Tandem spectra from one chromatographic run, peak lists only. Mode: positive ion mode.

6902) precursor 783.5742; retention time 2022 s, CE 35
m/z:
455.3512 502.6027 503.4595 520.2443 600.3928 699.5505 706.6451 745.9851 753.0077 765.4114
Intensity:
0.11 0.65 1.00 0.52 0.34 0.21 0.09 0.15 0.10 0.70

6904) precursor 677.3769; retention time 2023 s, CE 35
m/z:
327.0241 347.1654 515.1318 531.3551 623.1210 631.0294 631.8474 641.6059 645.0132 659.4905
Intensity:
0.17 0.20 0.34 0.15 0.29 0.33 0.15 0.30 0.17 1.00

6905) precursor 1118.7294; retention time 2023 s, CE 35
m/z:
370.2628 550.6066 619.5335 794.2016 821.5677 860.7583 1022.0126 1060.1886 1072.0903 1100.6692
Intensity:
0.31 0.36 0.62 0.74 0.55 0.99 1.00 0.52 0.44 0.30

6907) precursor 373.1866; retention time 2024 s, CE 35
m/z:
127.1452 197.1281 266.8020 285.1941 312.1689 329.1287 343.1396 355.2655 357.1350 358.1314
Intensity:
0.31 0.63 0.10 1.00 0.23 0.13 0.11 0.09 0.07 0.25

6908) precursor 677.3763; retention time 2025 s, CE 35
m/z:
465.3138 513.5219 515.4404 527.5871 577.6808 606.4360 645.4527 649.2164 659.0685 668.2906
Intensity:
0.78 0.48 0.92 0.97 0.50 0.42 0.48 1.00 0.84 0.59

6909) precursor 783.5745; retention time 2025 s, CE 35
m/z:
317.1310 497.2475 502.5150 503.4611 520.2963 521.4824 574.6845 599.4626 708.9337 765.3513
Intensity:
0.17 0.15 0.81 0.75 1.00 0.63 0.16 0.21 0.20 0.67

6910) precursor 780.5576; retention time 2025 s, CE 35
m/z:
469.3026 500.2811 502.2526 520.3685 554.2504 618.4973 697.3281 748.4808 762.3491 764.0552
Intensity:
0.19 0.31 0.42 0.41 1.00 0.32 0.21 0.25 0.21 0.26

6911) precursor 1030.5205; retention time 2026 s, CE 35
m/z:
703.3477 721.3710 793.3674 850.3363 868.3475 883.1063
Intensity:
0.06 0.47 0.03 0.15 1.00 0.05

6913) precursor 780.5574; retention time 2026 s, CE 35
m/z:
455.0611 469.2048 502.2969 518.2688 520.2208 554.1799 568.1745 697.5019 706.6932 762.6332
Intensity:
0.35 0.38 0.88 0.76 0.70 1.00 0.55 0.48 0.35 0.38

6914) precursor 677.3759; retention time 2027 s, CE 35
m/z:
343.0471 391.1562 465.1560 478.9261 505.2374 515.2534 623.4138 645.2396 649.4308 659.1075
Intensity:
0.12 0.12 0.55 0.12 0.17 1.00 0.11 0.22 0.23 0.69

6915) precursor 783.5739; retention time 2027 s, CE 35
m/z:
447.2365 502.3950 503.5029 520.4661 521.3132 553.7947 600.5426 708.4456 723.8016 739.6292
Intensity:
0.15 0.50 0.17 0.25 1.00 0.13 0.37 0.16 0.15 0.13

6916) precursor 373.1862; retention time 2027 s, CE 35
m/z:
196.9989 285.1683 312.2224 313.2593 329.0870 340.0406 343.0963 355.2795 357.1237 358.1953
Intensity:
0.40 1.00 0.56 0.10 0.29 0.16 0.23 0.11 0.13 0.60

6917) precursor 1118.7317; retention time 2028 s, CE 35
m/z:
505.4063 521.2813 703.3978 793.4265 795.2676 838.5526 886.7661 937.7733 1082.3403 1086.4668
Intensity:
0.15 0.19 0.76 1.00 0.38 0.29 0.28 0.64 0.54 0.14

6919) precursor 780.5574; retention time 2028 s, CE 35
m/z:
453.1453 469.4182 480.3893 502.2579 520.7230 547.9120 568.2767 597.2551 618.4152 699.2547
Intensity:
0.33 0.96 0.37 0.55 0.24 0.63 0.33 0.27 1.00 0.33

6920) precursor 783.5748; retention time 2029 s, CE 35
m/z:
502.4080 503.4099 520.2379 553.8543 558.6838 603.4943 685.1163 752.1104 753.0795 765.5084
Intensity:
1.00 0.58 0.20 0.25 0.24 0.39 0.21 0.26 0.32 0.67

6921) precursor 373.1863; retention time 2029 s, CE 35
m/z:
109.0758 196.9885 285.1479 312.1104 313.1783 329.2964 340.1629 343.1651 357.1352 358.1073
Intensity:
0.09 0.31 1.00 0.53 0.12 0.15 0.11 0.12 0.17 0.64

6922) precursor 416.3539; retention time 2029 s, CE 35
m/z:
255.1984 273.2271 285.3203 381.3331 399.2302
Intensity:
0.45 0.03 0.14 0.16 1.00

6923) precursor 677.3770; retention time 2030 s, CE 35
m/z:
347.2162 431.1153 453.1945 462.2383 465.2719 515.4552 544.5162 645.4108 659.3209 664.1245
Intensity:
0.30 0.34 0.45 0.23 0.28 1.00 0.35 0.23 0.26 0.23

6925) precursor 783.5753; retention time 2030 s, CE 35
m/z:
502.3893 503.5803 516.3396 520.3167 521.4786 589.5445 600.7286 603.4482 755.5952 765.2719
Intensity:
0.80 0.15 0.13 1.00 0.31 0.14 0.24 0.09 0.12 0.41

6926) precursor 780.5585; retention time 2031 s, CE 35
m/z:
456.2234 500.3553 502.2873 520.3397 553.9173 597.3340 697.3503 711.5214 744.1855 763.3190
Intensity:
0.38 1.00 0.61 0.59 0.71 0.41 0.38 0.26 0.33 0.26

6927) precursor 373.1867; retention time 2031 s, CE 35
m/z:
127.1347 196.9193 267.0294 285.1761 312.2314 313.2977 329.2679 340.1515 343.1404 358.1026
Intensity:
0.26 0.40 0.10 1.00 0.44 0.17 0.14 0.17 0.13 0.73

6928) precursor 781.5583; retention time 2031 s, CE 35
m/z:
457.4271 500.6869 501.5276 503.4500 535.8685 551.1271 569.1517 737.6358 754.7989 763.3422
Intensity:
0.27 0.10 0.13 0.11 0.21 0.22 0.13 0.11 0.34 1.00

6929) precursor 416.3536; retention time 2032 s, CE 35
m/z:
255.2348 285.2843 381.3454 396.2335 399.2168
Intensity:
0.49 0.13 0.14 0.03 1.00

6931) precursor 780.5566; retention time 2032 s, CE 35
m/z:
500.5181 502.1189 518.3385 520.2283 697.4020 731.1120 750.8702 762.4582 763.0726 767.9924
Intensity:
0.54 0.27 0.17 0.20 0.55 0.25 0.21 1.00 0.40 0.47

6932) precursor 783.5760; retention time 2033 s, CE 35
m/z:
502.5176 503.4454 520.0976 521.1605 599.5952 684.0731 723.3079 724.4468 764.7642 765.5931
Intensity:
0.65 1.00 0.14 0.88 0.21 0.40 0.27 0.18 0.28 0.22

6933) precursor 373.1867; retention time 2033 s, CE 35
m/z:
127.1028 196.9021 267.1335 285.1228 312.1636 340.2466 343.0138 355.2271 357.2502 358.1075
Intensity:
0.26 0.32 0.14 1.00 0.34 0.13 0.20 0.16 0.11 0.45

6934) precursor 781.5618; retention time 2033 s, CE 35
m/z:
423.0631 473.3486 500.4020 502.3409 518.4299 519.3345 695.0107 698.3868 759.2750 763.1424
Intensity:
0.64 0.34 0.95 0.84 0.68 0.42 0.39 1.00 0.56 0.78

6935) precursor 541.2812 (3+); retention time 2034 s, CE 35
m/z:
491.3291 509.8638 525.3010 525.9999 680.0154 736.4905
Intensity:
0.14 0.10 0.03 0.03 0.05 1.00

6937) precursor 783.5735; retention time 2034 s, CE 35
m/z:
502.3041 503.3864 520.3936 599.4547 644.5086 728.5673 739.5781 743.0898 748.2177 765.3075
Intensity:
1.00 0.33 0.58 0.19 0.13 0.17 0.15 0.15 0.20 0.28

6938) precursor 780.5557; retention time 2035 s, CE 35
m/z:
439.1609 446.1913 500.5703 520.4924 559.1617 567.8503 600.5466 697.4525 762.3668 763.3867
Intensity:
0.31 0.31 0.91 1.00 0.46 0.36 0.39 0.30 0.83 0.32

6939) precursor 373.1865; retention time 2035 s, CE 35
m/z:
126.9859 164.1595 197.1323 266.9164 285.1877 297.1125 312.2659 329.2498 355.1216 358.2294
Intensity:
0.28 0.13 0.57 0.12 1.00 0.11 0.17 0.19 0.16 0.36

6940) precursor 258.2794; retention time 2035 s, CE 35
m/z:
77.9158 97.1095 100.0743 123.1392 126.1492 171.1799 213.1403 214.1946
Intensity:
0.07 1.00 0.68 0.12 0.05 0.14 0.05 0.05

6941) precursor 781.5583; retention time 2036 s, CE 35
m/z:
283.7907 346.0801 351.2477 471.0902 502.9090 521.5855 534.9260 578.6906 680.6056 708.1218
Intensity:
0.63 0.82 0.48 1.00 0.82 0.50 0.44 0.68 0.62 0.48

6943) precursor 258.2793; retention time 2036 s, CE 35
m/z:
85.0664 88.0788 99.0344 100.1325 110.9752 113.9550 119.1279 194.0045 237.9050 241.1430
Intensity:
0.92 0.21 0.20 0.15 0.53 0.25 0.18 0.23 0.58 1.00

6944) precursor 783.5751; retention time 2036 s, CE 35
m/z:
502.4061 503.3648 519.9960 521.0509 558.5206 582.8842 600.7654 621.4396 747.2870 748.5381
Intensity:
1.00 0.58 0.44 0.47 0.30 0.20 0.25 0.29 0.23 0.26

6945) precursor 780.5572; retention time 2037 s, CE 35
m/z:
500.3657 518.2762 520.2284 534.7693 556.1296 617.5032 697.3481 720.8854 761.9125 762.9221
Intensity:
0.52 0.67 0.28 0.32 0.58 0.37 0.80 0.33 1.00 0.58

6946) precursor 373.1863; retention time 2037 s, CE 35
m/z:
127.0720 164.1019 197.1701 266.9218 285.0635 312.1027 329.3449 340.0521 355.1045 358.2003
Intensity:
0.31 0.16 0.49 0.13 1.00 0.24 0.14 0.09 0.09 0.49

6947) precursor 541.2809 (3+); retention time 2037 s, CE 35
m/z:
491.3425 497.8919 509.7287 525.7838 736.4726
Intensity:
0.14 0.03 0.08 0.05 1.00

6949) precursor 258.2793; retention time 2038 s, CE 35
m/z:
97.1144 99.0196 113.9162 157.9913 169.2193 170.1374 183.9010 211.9663 213.1179
Intensity:
1.00 0.17 0.09 0.15 0.15 0.35 0.07 0.07 0.19

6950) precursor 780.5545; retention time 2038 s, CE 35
m/z:
455.2426 500.3801 502.4161 518.3488 548.7515 588.4703 618.6020 697.2679 720.6327 748.1407
Intensity:
0.24 1.00 0.31 0.25 0.91 0.37 0.44 0.37 0.25 0.27

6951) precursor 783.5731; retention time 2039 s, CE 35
m/z:
469.1889 489.2275 503.4459 507.2410 520.3362 621.4380 638.3527 642.7849 732.7693 765.3348
Intensity:
0.19 0.19 0.74 0.52 0.41 0.28 0.33 1.00 0.44 0.47

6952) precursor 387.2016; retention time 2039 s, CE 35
m/z:
127.0475 131.0791 197.0690 211.1129 215.0879 262.7881 266.8111 281.1241 285.1055 299.1076
Intensity:
0.49 0.12 0.95 0.05 0.06 0.04 0.33 0.11 0.75 1.00

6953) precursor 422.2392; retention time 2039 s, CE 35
m/z:
245.2070 287.2392 288.3316 316.3583 339.7125 353.9395 381.2262 386.8857 404.2149 412.9319
Intensity:
0.25 0.36 0.23 0.27 0.40 1.00 0.24 0.41 0.56 0.23

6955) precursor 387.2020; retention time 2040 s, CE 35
m/z:
127.1218 131.0991 196.9515 211.0141 215.1600 262.9960 266.8700 281.0009 285.0942 299.1207
Intensity:
0.63 0.13 1.00 0.07 0.10 0.06 0.34 0.13 0.71 0.98

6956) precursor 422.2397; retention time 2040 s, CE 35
m/z:
134.1005 291.7141 315.8452 353.8638 378.4121 381.2179 386.9708 394.2115 404.2390 404.8559
Intensity:
0.24 0.30 0.39 1.00 0.24 0.31 0.41 0.25 0.50 0.25

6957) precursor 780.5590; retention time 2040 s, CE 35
m/z:
349.1501 500.4527 502.5209 518.4930 520.4553 554.8881 639.5098 658.3372 697.3284 762.2409
Intensity:
0.30 0.88 0.98 0.81 0.28 0.39 0.43 0.64 0.47 1.00

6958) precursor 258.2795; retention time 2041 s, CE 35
m/z:
240.2962
Intensity:
1.00

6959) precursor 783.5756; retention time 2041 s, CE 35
m/z:
502.4327 503.3414 520.2990 521.4111 600.4018 603.6789 620.6603 642.4222 701.1150 765.3949
Intensity:
1.00 0.24 0.28 0.20 0.23 0.33 0.14 0.12 0.27 0.36

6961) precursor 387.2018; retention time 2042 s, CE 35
m/z:
127.0275 131.0640 196.9735 211.0119 214.9906 262.9875 266.8675 281.0880 285.1112 299.1222
Intensity:
0.62 0.15 0.97 0.07 0.11 0.09 0.30 0.21 0.81 1.00

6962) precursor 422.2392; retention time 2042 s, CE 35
m/z:
187.2056 208.0864 336.1205 353.2565 354.0583 361.9104 366.2964 381.3385 395.2633 404.3678
Intensity:
0.28 0.36 0.24 0.38 0.91 0.44 0.30 0.36 1.00 0.90

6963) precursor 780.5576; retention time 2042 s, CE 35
m/z:
500.4070 518.3534 520.5219 575.0864 617.3852 618.2912 674.4264 697.3216 698.3478 721.2876
Intensity:
1.00 0.37 0.55 0.22 0.24 0.28 0.58 0.36 0.40 0.40

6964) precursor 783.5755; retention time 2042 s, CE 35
m/z:
502.3944 503.4982 520.4202 521.5741 557.1529 558.9603 564.8001 600.3835 607.5340 661.7746
Intensity:
0.79 0.70 1.00 0.17 0.16 0.24 0.18 0.14 0.13 0.09

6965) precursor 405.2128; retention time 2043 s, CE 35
m/z:
234.9810 270.9325 321.1407 334.1119 343.1181 349.2650 350.2077 359.0293 373.1847 396.0944
Intensity:
0.15 0.16 0.13 0.18 0.35 0.34 0.15 0.28 0.16 1.00

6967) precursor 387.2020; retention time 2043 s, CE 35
m/z:
127.1630 131.0748 196.9623 215.0771 263.1151 265.1435 266.9494 280.9340 285.1240 299.1220
Intensity:
0.67 0.13 1.00 0.09 0.17 0.11 0.32 0.22 0.76 0.93

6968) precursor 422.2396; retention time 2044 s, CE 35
m/z:
243.8241 306.1498 333.2474 353.9462 363.2436 380.2959 392.2003 395.1911 404.2861 405.8112
Intensity:
0.36 0.30 0.30 1.00 0.29 0.21 0.68 0.29 0.46 0.23

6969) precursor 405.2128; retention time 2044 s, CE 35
m/z:
129.9803 331.6914 332.3176 341.3259 349.2953 376.3289 377.1265 388.0107 396.2447 396.9138
Intensity:
0.08 0.11 0.52 0.10 0.28 0.29 0.10 0.44 1.00 0.13

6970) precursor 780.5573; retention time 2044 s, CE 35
m/z:
432.0192 469.1917 500.5299 502.4182 518.2522 520.2686 548.4507 562.0261 618.5812 697.5612
Intensity:
0.28 0.37 1.00 0.49 0.32 0.32 0.68 0.35 0.71 0.39

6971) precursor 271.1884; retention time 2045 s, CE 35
m/z:
121.1201 128.9596 155.1453 206.9067 210.9264 228.2854 230.1902 240.1517 251.9797 253.2621
Intensity:
0.05 0.16 0.12 0.24 0.10 0.18 0.24 0.07 0.10 1.00

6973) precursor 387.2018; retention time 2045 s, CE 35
m/z:
119.1228 127.1417 131.0887 196.9963 263.0424 265.2377 266.8999 281.0562 285.1078 299.1172
Intensity:
0.17 0.75 0.13 0.99 0.27 0.14 0.27 0.44 0.67 1.00

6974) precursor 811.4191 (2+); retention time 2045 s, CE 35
m/z:
666.2588 680.2343 680.9294 722.7356 736.7673 737.4752 788.4984 793.6142 1066.4528 1165.5317
Intensity:
0.13 0.55 0.16 0.10 1.00 0.32 0.26 0.10 0.09 0.20

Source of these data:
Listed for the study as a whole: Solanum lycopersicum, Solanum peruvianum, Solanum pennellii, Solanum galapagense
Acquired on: LTQ-FT (Thermo Fisher Scientific)
Run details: tissue: fruit; cultivar: LA0716; organism: Solanum pennellii
Title: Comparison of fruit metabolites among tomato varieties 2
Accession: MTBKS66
